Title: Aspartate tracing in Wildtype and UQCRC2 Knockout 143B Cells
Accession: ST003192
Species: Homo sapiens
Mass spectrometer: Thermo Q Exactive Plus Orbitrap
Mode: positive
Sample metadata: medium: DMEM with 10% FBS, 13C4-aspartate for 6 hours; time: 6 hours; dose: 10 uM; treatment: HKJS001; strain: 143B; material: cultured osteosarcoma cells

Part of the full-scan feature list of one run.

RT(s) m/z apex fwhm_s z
426 113.107 1.4e6 9 -
426 104.071 6.3e5 10 1
429 146.117 1.7e6 9 -
432 171.149 7.6e6 13 -
434 162.112 1.5e7 10 1
434 146.117 2.4e6 9 1
434 160.133 4.2e5 16 1
435 198.089 4.3e5 15 1
435 144.102 2.7e5 16 -
435 115.964 2.5e5 76 -
436 88.076 7.8e6 7 -
436 220.118 4.6e5 9 -
438 175.108 3.9e5 16 -
439 119.086 3.7e5 13 -
441 173.092 5.2e5 17 -
441 156.991 2.8e5 116 -
442 74.097 6.7e6 6 -
444 166.053 7.4e5 15 1
444 114.091 6.2e5 10 -
445 171.149 7.4e6 10 -
447 118.086 1.5e6 10 -
448 215.154 1.3e6 7 1
448 243.185 3.1e5 7 -
454 113.107 1.5e6 57 -
454 158.154 5.7e5 42 1
458 171.149 7.4e6 15 -
460 88.076 8.0e6 6 -
460 74.097 7.9e6 20 -
461 157.079 4.4e5 6 -
463 205.068 6.7e5 15 1
464 123.040 9.6e5 51 1
468 88.076 8.3e6 33 -
471 106.086 8.8e5 19 -
471 349.117 2.7e5 17 -
474 102.055 3.0e6 6 -
474 215.154 2.5e6 9 1
474 157.079 1.1e6 9 -
474 185.111 8.5e5 10 -
474 279.093 8.3e5 6 -
474 243.185 6.0e5 7 -
474 132.076 4.0e5 6 -
474 491.179 3.3e5 16 -
474 183.185 2.8e5 9 -
476 296.066 1.4e6 17 1
477 280.092 4.4e6 16 1
477 362.083 2.1e6 17 1
477 361.087 5.7e5 20 -
477 440.060 4.2e5 20 -
477 537.194 3.8e5 14 -
477 385.153 3.4e5 13 -
479 336.087 4.8e6 16 1
479 258.099 2.3e6 16 -
479 98.984 1.7e6 7 -
479 284.106 1.3e6 17 -
479 258.091 1.0e6 16 -
479 469.197 8.0e5 13 1
479 262.102 5.4e5 13 -
480 258.096 2.3e6 16 -
480 515.212 1.9e6 11 1
480 251.123 4.5e5 16 -
480 397.646 4.1e5 11 2
480 257.975 3.4e5 10 -
480 258.243 3.0e5 7 -
481 156.077 1.8e6 6 -
481 125.000 1.1e6 16 -
481 399.136 4.5e5 16 -
483 258.110 4.0e8 16 1
483 104.107 1.5e7 16 1
483 74.061 5.8e6 11 1
483 184.073 3.4e6 16 1
483 283.110 4.0e5 14 -
483 246.087 2.9e5 7 -
484 120.066 2.1e7 17 1
484 102.055 6.2e6 10 1
484 259.107 1.5e6 16 -
484 269.094 1.1e6 16 2
484 405.209 3.9e5 17 -
484 164.029 3.4e5 19 -
486 132.066 3.1e6 7 -
486 258.132 7.5e5 6 -
486 258.084 5.1e5 7 -
487 72.081 6.3e5 9 -
487 84.045 6.1e5 16 -
487 446.158 2.8e5 11 -
489 132.077 5.4e7 9 -
490 74.097 6.5e6 7 -
490 86.060 7.1e5 11 -
490 114.066 5.1e5 14 -
492 90.055 3.0e6 13 1
492 686.097 3.1e5 16 1
493 132.077 5.8e7 7 1
493 170.058 9.3e6 12 1
493 156.077 5.4e6 37 1
493 90.055 3.1e6 11 1
493 129.066 2.5e6 9 1
493 110.071 2.2e6 20 -
493 665.119 9.2e5 16 1
493 309.129 8.1e5 13 1
493 72.081 7.2e5 10 -
493 133.074 6.1e5 16 -
